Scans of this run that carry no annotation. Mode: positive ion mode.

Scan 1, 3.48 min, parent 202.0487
86.0885 / 13, 110.0858 / 7, 114.0178 / 14, 132.1072 / 12, 174.0874 / 10, 185.1313 / 10, 187.0890 / 9, 191.0822 / 10, 202.0496 / 100

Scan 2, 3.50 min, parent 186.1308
127.0946 / 8, 145.1023 / 10, 163.0765 / 8, 163.1160 / 100, 164.1195 / 7, 165.1152 / 2, 181.1264 / 27, 182.1290 / 4, 186.1311 / 88

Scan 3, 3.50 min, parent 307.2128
107.0889 / 5, 129.0963 / 5, 137.0105 / 11, 153.0066 / 11, 155.0240 / 4, 171.0110 / 18, 177.0664 / 9, 179.1216 / 4, 193.0699 / 4, 221.1057 / 5, 223.0989 / 8, 223.1181 / 11, 239.1048 / 15, 247.1352 / 9, 257.1032 / 5, 289.2810 / 4, 305.2105 / 10, 307.2102 / 100

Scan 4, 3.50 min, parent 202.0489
89.0234 / 11, 168.9830 / 10, 173.0981 / 6, 175.1122 / 6, 182.0435 / 7, 202.0496 / 100

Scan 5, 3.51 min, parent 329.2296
125.0940 / 27, 149.0632 / 72, 153.0026 / 33, 167.1116 / 31, 171.0180 / 52, 199.0596 / 31, 203.1355 / 27, 223.0992 / 36, 238.2340 / 31, 239.1073 / 54, 249.0572 / 26, 265.0780 / 25, 293.2123 / 30, 307.2057 / 65, 311.2162 / 23, 327.0337 / 27, 327.1417 / 64, 329.2266 / 100

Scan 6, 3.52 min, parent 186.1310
77.0047 / 2, 127.0941 / 4, 145.1072 / 9, 146.1075 / 3, 163.1164 / 100, 164.1189 / 16, 181.1266 / 38, 182.1216 / 6, 186.1317 / 80

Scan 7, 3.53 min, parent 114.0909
111.9845 / 100

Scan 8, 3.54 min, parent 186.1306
127.0954 / 5, 145.1081 / 6, 163.1144 / 79, 164.1181 / 17, 169.0905 / 2, 181.1247 / 36, 182.1253 / 3, 186.1301 / 100

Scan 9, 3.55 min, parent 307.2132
83.9791 / 19, 97.8620 / 20, 131.1062 / 18, 138.0152 / 26, 147.1271 / 20, 152.9921 / 23, 171.0154 / 100, 206.1046 / 19, 223.1160 / 48, 224.1234 / 15, 225.1187 / 17, 239.0311 / 18, 239.1138 / 66, 240.1126 / 25, 283.0334 / 16, 291.2135 / 24, 299.6990 / 20, 305.2438 / 32

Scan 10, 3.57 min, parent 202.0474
141.0481 / 11, 202.0479 / 100

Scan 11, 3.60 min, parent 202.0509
85.0442 / 10, 87.0284 / 11, 119.0482 / 8, 141.0984 / 12, 143.1085 / 13, 163.9437 / 11, 176.9747 / 8, 183.0320 / 10, 202.0501 / 100

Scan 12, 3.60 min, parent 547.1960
127.1455 / 7, 205.0038 / 7, 229.0834 / 5, 233.0740 / 19, 252.2168 / 6, 273.0743 / 5, 331.0120 / 5, 337.0140 / 15, 337.1042 / 100, 338.0588 / 6, 338.1041 / 17, 339.1029 / 8, 365.1289 / 6, 365.1947 / 5, 372.1201 / 5, 381.2508 / 5, 386.0028 / 5, 430.8714 / 5

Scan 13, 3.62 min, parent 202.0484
87.0293 / 16, 97.9935 / 9, 177.9826 / 3, 183.1119 / 11, 183.1671 / 7, 185.0883 / 3, 202.0471 / 100

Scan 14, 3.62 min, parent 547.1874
97.0663 / 5, 99.9903 / 5, 233.0688 / 13, 234.0775 / 7, 286.9990 / 5, 327.1867 / 4, 337.1040 / 100, 338.1166 / 20, 339.1132 / 4, 365.0709 / 4, 365.1392 / 5, 387.0112 / 4, 441.2766 / 4, 468.0021 / 4, 500.0732 / 4, 505.0400 / 4, 509.0027 / 4, 527.1025 / 4

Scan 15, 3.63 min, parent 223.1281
116.0533 / 32, 121.0111 / 14, 169.0458 / 29, 207.0656 / 17, 223.1312 / 100

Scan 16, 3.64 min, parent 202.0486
109.0765 / 8, 114.0037 / 5, 123.1203 / 8, 167.0863 / 8, 178.9584 / 6, 179.0227 / 11, 179.0879 / 8, 183.1467 / 10, 200.0988 / 13, 202.0500 / 100

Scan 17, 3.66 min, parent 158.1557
83.0855 / 8, 97.0695 / 8, 102.0923 / 7, 103.0888 / 6, 111.1159 / 7, 121.1002 / 11, 141.0827 / 6, 153.9829 / 6, 158.1562 / 100

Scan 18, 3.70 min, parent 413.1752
163.0877 / 9, 191.0477 / 8, 195.0638 / 8, 207.0768 / 10, 215.2070 / 8, 227.0709 / 19, 249.2142 / 9, 267.0955 / 8, 267.1241 / 13, 301.1394 / 12, 314.1755 / 8, 321.1913 / 9, 331.2215 / 12, 377.1477 / 8, 393.1244 / 9, 397.0534 / 9, 411.2252 / 13, 413.1799 / 100

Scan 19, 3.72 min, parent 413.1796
123.0658 / 12, 150.0611 / 13, 155.1095 / 12, 165.1278 / 8, 188.0726 / 11, 191.1071 / 9, 227.0932 / 11, 228.0820 / 10, 240.1633 / 9, 265.0697 / 9, 267.1348 / 11, 277.1840 / 9, 286.0796 / 14, 296.2357 / 8, 318.3108 / 10, 395.0761 / 8, 411.2741 / 12, 413.1756 / 100

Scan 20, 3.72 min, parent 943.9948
166.0793 / 19, 193.1303 / 21, 209.1227 / 13, 241.0500 / 15, 249.0534 / 19, 251.0663 / 23, 285.1632 / 18, 318.1395 / 15, 349.0829 / 13, 407.1045 / 18, 535.0623 / 18, 588.1050 / 16, 624.4642 / 12, 628.9423 / 12, 689.1907 / 12, 717.1391 / 11, 727.0773 / 18, 944.0056 / 100

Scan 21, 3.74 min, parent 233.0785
99.1349 / 2, 105.0314 / 4, 160.9935 / 8, 161.0973 / 5, 161.9832 / 4, 164.0819 / 7, 164.9687 / 8, 218.1192 / 6, 233.0819 / 100

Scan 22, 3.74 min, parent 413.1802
80.9526 / 5, 175.1480 / 5, 185.0919 / 6, 188.0997 / 5, 210.9738 / 4, 221.1147 / 4, 227.0508 / 5, 228.0952 / 5, 240.0037 / 4, 241.0671 / 4, 245.1360 / 6, 266.0455 / 5, 286.2879 / 4, 352.2521 / 4, 355.0233 / 4, 367.0456 / 4, 411.2032 / 4, 413.1772 / 100

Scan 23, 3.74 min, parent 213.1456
95.0833 / 7, 133.0798 / 11, 141.0963 / 30, 149.1323 / 16, 150.0331 / 14, 150.0700 / 17, 167.1372 / 12, 195.1169 / 17, 196.0817 / 24, 213.1458 / 100

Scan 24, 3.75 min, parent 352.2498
116.0745 / 13, 118.9895 / 4, 145.1056 / 7, 173.0658 / 4, 195.1053 / 4, 205.1080 / 8, 209.1089 / 9, 223.0643 / 6, 257.8968 / 5, 272.1219 / 6, 277.2113 / 7, 281.1058 / 13, 291.2084 / 7, 308.2072 / 11, 309.1415 / 7, 349.1770 / 5, 350.2176 / 21, 352.2466 / 100

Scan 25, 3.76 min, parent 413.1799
149.0608 / 6, 163.1067 / 6, 185.0834 / 7, 211.0708 / 6, 227.0845 / 18, 237.0270 / 11, 267.1466 / 9, 268.1300 / 9, 275.0528 / 7, 313.2095 / 8, 331.1701 / 6, 331.2382 / 8, 366.1714 / 7, 373.2032 / 7, 393.2987 / 6, 411.1614 / 7, 411.3215 / 13, 413.1809 / 100

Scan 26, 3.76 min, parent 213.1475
93.0719 / 6, 107.0878 / 17, 115.9553 / 16, 123.1233 / 12, 125.1037 / 15, 148.9567 / 6, 149.1283 / 14, 150.0539 / 18, 194.1566 / 20, 195.1324 / 26, 196.1072 / 10, 213.1474 / 100

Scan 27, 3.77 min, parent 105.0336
104.0768 / 17, 105.0344 / 100, 105.0658 / 38

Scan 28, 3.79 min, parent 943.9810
159.0949 / 9, 161.0927 / 8, 232.0912 / 7, 298.9482 / 6, 337.0986 / 7, 338.0409 / 10, 349.0932 / 6, 365.1639 / 7, 365.1995 / 6, 383.2310 / 7, 545.2998 / 6, 616.0991 / 7, 631.0034 / 7, 631.0741 / 7, 663.3401 / 6, 757.9393 / 6, 929.0514 / 6, 943.9866 / 100

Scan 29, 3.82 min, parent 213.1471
144.9956 / 10, 171.1411 / 15, 179.1094 / 9, 198.1616 / 10, 213.1468 / 100

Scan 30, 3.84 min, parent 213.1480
105.0320 / 100, 142.0877 / 86, 149.9275 / 54, 150.0688 / 72, 162.0057 / 78, 177.1576 / 88, 190.2369 / 31, 194.8614 / 31

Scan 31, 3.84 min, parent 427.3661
131.0713 / 60, 163.1178 / 68, 171.0544 / 73, 224.1331 / 83, 250.8181 / 68, 255.0089 / 87, 265.0292 / 60, 283.0384 / 100, 293.1664 / 76, 301.0762 / 65, 301.1144 / 65, 317.0723 / 68, 331.0495 / 76, 363.1658 / 62, 393.3041 / 70, 409.2885 / 62, 411.3808 / 73, 425.0915 / 70

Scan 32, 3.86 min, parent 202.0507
150.9767 / 12, 183.0946 / 7, 183.1184 / 12, 202.0492 / 100

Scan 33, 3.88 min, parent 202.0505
99.0835 / 17, 100.9380 / 18, 128.0955 / 14, 137.1352 / 15, 180.0197 / 11, 182.0533 / 5, 185.0231 / 10, 187.1425 / 7, 202.0509 / 100

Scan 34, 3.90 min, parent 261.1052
161.0699 / 13, 178.9316 / 13, 178.9522 / 8, 182.1919 / 11, 202.0505 / 8, 203.0474 / 18, 214.2033 / 28, 215.1666 / 8, 218.2111 / 15, 219.1562 / 11, 221.1155 / 13, 237.0796 / 12, 244.2242 / 12, 245.0753 / 20, 245.2197 / 9, 255.1027 / 12, 258.7306 / 8, 261.1071 / 100

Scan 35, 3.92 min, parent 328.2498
163.0623 / 27, 169.0986 / 34, 171.0200 / 23, 172.1363 / 52, 193.1050 / 28, 210.1417 / 66, 223.1346 / 35, 239.1144 / 34, 248.0751 / 29, 286.0624 / 26, 290.1903 / 22, 292.2334 / 100, 293.2214 / 59, 294.1886 / 34, 300.9812 / 30, 307.2092 / 32, 310.2271 / 79, 326.0240 / 32

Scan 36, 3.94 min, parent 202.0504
95.0181 / 7, 109.0708 / 8, 153.0054 / 10, 183.1382 / 9, 202.0482 / 100

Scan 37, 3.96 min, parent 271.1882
99.0805 / 5, 105.0359 / 7, 135.1196 / 7, 139.1076 / 8, 203.0488 / 6, 205.0772 / 6, 211.0273 / 6, 211.1976 / 6, 229.0730 / 6, 235.2054 / 9, 236.1593 / 4, 237.0723 / 5, 250.0487 / 7, 253.1302 / 9, 253.1784 / 10, 254.2287 / 5, 255.1486 / 6, 271.1874 / 100

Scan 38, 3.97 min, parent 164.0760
104.9728 / 87, 105.0322 / 100, 106.0182 / 25

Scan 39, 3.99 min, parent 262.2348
172.0367 / 6, 203.0279 / 4, 210.1483 / 6, 212.8533 / 4, 214.2140 / 21, 215.2068 / 8, 221.0171 / 6, 221.1068 / 4, 233.0721 / 6, 245.0858 / 5, 247.0857 / 8, 253.0234 / 6, 257.0804 / 9, 260.2038 / 8, 262.2318 / 100

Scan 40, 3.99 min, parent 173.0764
88.0605 / 15, 109.1068 / 16, 111.1095 / 11, 133.9302 / 10, 155.1125 / 14, 157.0873 / 7, 173.0777 / 100

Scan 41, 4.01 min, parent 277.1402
97.0324 / 59, 123.0883 / 73, 203.0809 / 74, 231.9379 / 85, 233.1321 / 67, 234.1603 / 58, 235.1629 / 67, 240.1001 / 38, 241.0454 / 70, 243.1770 / 34, 261.1028 / 70, 267.0764 / 100

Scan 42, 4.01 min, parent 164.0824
105.0369 / 100, 142.0036 / 72

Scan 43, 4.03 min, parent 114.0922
96.0844 / 11, 114.0925 / 100

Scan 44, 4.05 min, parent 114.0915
88.8131 / 11, 90.3697 / 4, 108.9602 / 10, 114.0924 / 100

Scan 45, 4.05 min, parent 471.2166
89.0602 / 8, 97.0725 / 8, 151.0296 / 8, 187.0862 / 9, 187.1531 / 8, 201.0250 / 9, 217.1544 / 15, 221.0482 / 11, 227.0811 / 9, 227.0992 / 8, 233.0709 / 9, 245.1097 / 11, 261.0927 / 8, 317.0616 / 8, 413.1793 / 10, 429.0674 / 10, 468.9400 / 9, 471.2229 / 100

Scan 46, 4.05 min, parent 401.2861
99.9711 / 11, 101.0649 / 12, 105.0363 / 11, 133.0239 / 13, 160.9912 / 9, 163.0487 / 10, 178.0753 / 13, 241.0036 / 12, 244.2024 / 16, 249.0411 / 12, 272.0727 / 9, 317.2495 / 14, 336.1857 / 15, 351.1234 / 10, 354.1964 / 9, 383.0128 / 9, 399.3170 / 17, 401.2835 / 100

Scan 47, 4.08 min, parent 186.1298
121.0726 / 40, 144.1143 / 29, 144.1445 / 23, 145.1088 / 53, 161.0941 / 29, 163.0546 / 25, 163.1135 / 100, 164.1167 / 27, 167.0671 / 32, 181.0996 / 21, 181.1149 / 24

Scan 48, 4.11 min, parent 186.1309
84.0709 / 7, 93.0697 / 8, 97.0685 / 8, 105.0369 / 8, 109.1103 / 12, 127.0955 / 9, 128.0613 / 9, 132.9665 / 7, 144.1393 / 10, 145.0878 / 6, 150.1021 / 5, 163.0735 / 6, 163.1152 / 55, 164.1129 / 14, 165.1239 / 8, 167.1520 / 7, 181.1281 / 19, 186.1302 / 100

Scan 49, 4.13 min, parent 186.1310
93.0293 / 18, 97.0716 / 22, 100.0501 / 21, 117.0659 / 23, 145.1064 / 15, 146.1129 / 24, 153.0583 / 25, 162.9237 / 10, 163.0777 / 15, 163.1140 / 100, 164.1178 / 32, 167.1348 / 18, 181.1211 / 54

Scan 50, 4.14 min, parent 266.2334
95.0857 / 12, 97.0910 / 16, 99.0807 / 18, 109.8839 / 5, 115.1168 / 30, 117.0903 / 12, 173.1299 / 13, 173.1509 / 12, 191.1175 / 16, 191.1659 / 16, 209.0199 / 8, 249.1126 / 15, 249.1766 / 40, 249.2094 / 100, 250.1872 / 11, 250.2115 / 14

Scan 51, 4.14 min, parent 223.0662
149.0265 / 45, 177.0396 / 85, 177.0569 / 85, 181.1150 / 79, 181.1478 / 100, 191.0066 / 76, 209.0191 / 68

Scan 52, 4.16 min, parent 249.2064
93.0667 / 13, 97.1051 / 9, 115.1130 / 100, 116.1027 / 15, 117.0818 / 31, 117.0973 / 30, 173.1476 / 12, 175.1051 / 10, 181.0744 / 8, 206.0810 / 12, 226.1732 / 11, 244.2417 / 19, 245.0687 / 11, 247.0848 / 6, 249.2038 / 48

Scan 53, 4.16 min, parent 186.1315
107.0413 / 12, 135.0810 / 10, 139.1308 / 8, 145.1024 / 15, 145.1194 / 11, 149.1015 / 7, 151.0715 / 11, 163.0959 / 18, 163.1155 / 66, 163.1613 / 6, 164.1122 / 26, 169.1533 / 12, 181.1298 / 29, 186.1298 / 100

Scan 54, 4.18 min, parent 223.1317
149.0299 / 58, 177.0486 / 100, 177.1110 / 52, 183.0300 / 33, 190.9948 / 52, 195.1236 / 48, 200.9683 / 70, 205.2007 / 39, 207.0375 / 67, 208.9903 / 58, 214.9970 / 78, 217.0767 / 52

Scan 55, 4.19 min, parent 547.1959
99.9873 / 10, 172.9877 / 7, 233.0680 / 16, 239.0239 / 7, 259.1709 / 7, 268.1074 / 10, 293.1876 / 7, 301.9902 / 7, 303.0900 / 10, 325.0144 / 9, 331.2847 / 8, 337.1077 / 100, 338.1128 / 35, 365.0872 / 7, 366.1528 / 10, 376.0124 / 7, 505.1299 / 8, 540.0266 / 7

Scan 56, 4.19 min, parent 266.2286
81.0752 / 15, 95.0836 / 21, 99.9867 / 15, 113.0841 / 16, 117.0848 / 22, 120.9838 / 20, 160.0467 / 11, 167.0740 / 15, 173.1608 / 29, 175.1386 / 20, 181.1565 / 10, 191.1712 / 12, 207.1380 / 14, 224.0559 / 14, 243.0969 / 17, 249.1194 / 20, 249.2077 / 100, 250.2081 / 28

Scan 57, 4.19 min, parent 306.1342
160.0404 / 12, 161.0946 / 15, 167.9915 / 100, 169.9897 / 12, 189.0477 / 17, 208.1591 / 18, 213.0007 / 17, 222.9321 / 9, 234.2164 / 13, 247.1184 / 9, 247.2470 / 11, 253.1162 / 14, 282.0585 / 11, 289.1616 / 8, 289.1849 / 20, 291.1868 / 10

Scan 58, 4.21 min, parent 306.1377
89.1205 / 19, 109.1038 / 48, 123.0870 / 16, 160.0466 / 75, 167.9848 / 100, 203.0333 / 48, 208.9465 / 47, 219.0922 / 44, 239.1193 / 40, 247.1248 / 63, 264.1588 / 39, 265.1512 / 50, 271.1476 / 46, 273.1819 / 27, 279.1508 / 45, 283.0337 / 34, 287.1431 / 30

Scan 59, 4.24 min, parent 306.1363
83.0350 / 32, 96.9984 / 40, 145.0021 / 31, 161.0320 / 30, 167.9948 / 100, 173.0130 / 36, 201.0703 / 32, 209.1257 / 23, 247.1159 / 20, 261.1544 / 20, 267.1931 / 46, 269.1185 / 33, 281.0865 / 21, 286.2506 / 43, 287.1498 / 33, 288.1732 / 27, 288.2628 / 26, 297.1057 / 31

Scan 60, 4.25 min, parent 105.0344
105.0342 / 100

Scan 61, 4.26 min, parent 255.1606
113.1302 / 39, 117.0932 / 42, 139.0788 / 45, 149.0628 / 24, 151.1508 / 40, 167.0696 / 34, 167.1395 / 32, 172.0713 / 27, 175.1603 / 25, 183.1581 / 37, 195.0956 / 39, 195.1373 / 100, 196.9964 / 37, 237.2144 / 31, 237.8149 / 36, 239.1033 / 27, 239.1548 / 66, 240.1763 / 21

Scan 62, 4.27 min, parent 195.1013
97.0631 / 23, 115.0055 / 8, 148.0778 / 26, 151.0983 / 20, 177.1551 / 20, 195.1046 / 100

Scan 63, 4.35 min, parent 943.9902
105.0702 / 10, 135.0800 / 9, 206.1117 / 9, 212.1293 / 9, 279.1261 / 8, 283.2712 / 13, 291.1739 / 8, 328.1201 / 13, 337.1104 / 14, 364.9868 / 9, 419.1287 / 10, 442.2973 / 10, 481.2871 / 13, 551.0361 / 12, 567.0427 / 9, 744.3279 / 12, 941.1630 / 10, 944.0000 / 100

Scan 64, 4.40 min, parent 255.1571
89.0592 / 22, 97.0965 / 16, 103.0804 / 20, 107.0894 / 30, 120.9799 / 40, 141.1176 / 25, 195.1421 / 26, 196.1006 / 16, 213.0857 / 19, 219.2138 / 31, 229.0791 / 21, 233.1106 / 20, 237.1496 / 16, 237.1914 / 18, 237.2070 / 15, 239.1446 / 47, 247.0689 / 26, 255.1594 / 100

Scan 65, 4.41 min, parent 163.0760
105.0341 / 23, 163.0775 / 100

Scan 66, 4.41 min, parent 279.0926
95.0881 / 6, 109.0638 / 7, 109.0948 / 6, 133.1134 / 5, 149.0092 / 5, 151.0984 / 5, 172.0369 / 5, 182.1499 / 5, 197.1458 / 4, 201.0264 / 9, 201.0486 / 8, 202.0404 / 6, 202.0651 / 6, 203.1176 / 4, 215.0175 / 6, 219.0612 / 27, 273.1430 / 4, 279.0958 / 100

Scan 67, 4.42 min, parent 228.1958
95.0536 / 20, 109.0833 / 30, 109.1025 / 33, 147.1185 / 6, 149.0568 / 15, 175.1541 / 22, 193.1551 / 20, 194.0757 / 17, 209.1167 / 25, 211.0850 / 15, 211.1383 / 21, 211.1667 / 28, 212.1462 / 16, 214.9807 / 25, 228.1992 / 100

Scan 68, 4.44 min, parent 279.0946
91.0518 / 6, 93.0709 / 5, 141.1272 / 5, 156.1429 / 5, 161.0666 / 6, 166.0704 / 5, 181.1640 / 5, 201.0426 / 12, 202.0499 / 6, 219.0547 / 8, 233.0763 / 7, 233.1062 / 7, 233.1374 / 6, 259.1065 / 5, 261.1514 / 6, 263.2021 / 5, 277.1443 / 5, 279.0950 / 100

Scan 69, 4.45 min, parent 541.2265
83.0634 / 72, 177.1155 / 90, 187.0972 / 72, 225.1234 / 91, 255.0287 / 72, 302.0948 / 74, 321.0692 / 83, 321.8915 / 87, 337.1066 / 100, 375.1555 / 72, 395.1057 / 100, 423.0102 / 99, 455.0737 / 86, 477.1004 / 72, 481.0120 / 100, 501.5133 / 71, 502.9931 / 84, 525.9429 / 80

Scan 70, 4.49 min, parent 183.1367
121.1008 / 21, 125.0585 / 21, 126.0910 / 14, 157.0206 / 22, 183.1386 / 100

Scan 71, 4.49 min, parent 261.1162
105.0688 / 13, 111.0861 / 24, 149.0505 / 13, 161.0404 / 15, 162.0181 / 16, 168.1673 / 14, 202.0156 / 8, 203.0382 / 9, 244.1843 / 18, 255.0658 / 22, 255.0962 / 12, 259.2679 / 11, 261.1172 / 100

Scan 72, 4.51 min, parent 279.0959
107.0858 / 55, 147.0953 / 60, 150.0215 / 64, 172.1335 / 63, 176.1573 / 63, 201.0389 / 100, 202.0415 / 54, 205.1557 / 57, 216.1522 / 29, 218.9944 / 32, 219.0596 / 81, 233.0688 / 36, 233.1223 / 34, 233.1486 / 55, 236.9671 / 71, 245.2230 / 62, 268.9987 / 35, 277.1350 / 39

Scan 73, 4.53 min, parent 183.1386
84.9326 / 72, 99.0426 / 39, 105.0360 / 39, 121.0985 / 100, 159.9510 / 48, 167.1087 / 35

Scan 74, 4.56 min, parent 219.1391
105.0224 / 20, 131.0817 / 11, 160.1033 / 22, 174.1483 / 14, 195.0945 / 15, 201.0966 / 24, 215.0184 / 33, 219.1418 / 100

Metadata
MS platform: maXis
Study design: Soil swabs were collected near human cadavers placed outdoors at three facilities across four seasons to follow metabolite changes during decomposition. Blank swabs and solvent blanks were included.
Run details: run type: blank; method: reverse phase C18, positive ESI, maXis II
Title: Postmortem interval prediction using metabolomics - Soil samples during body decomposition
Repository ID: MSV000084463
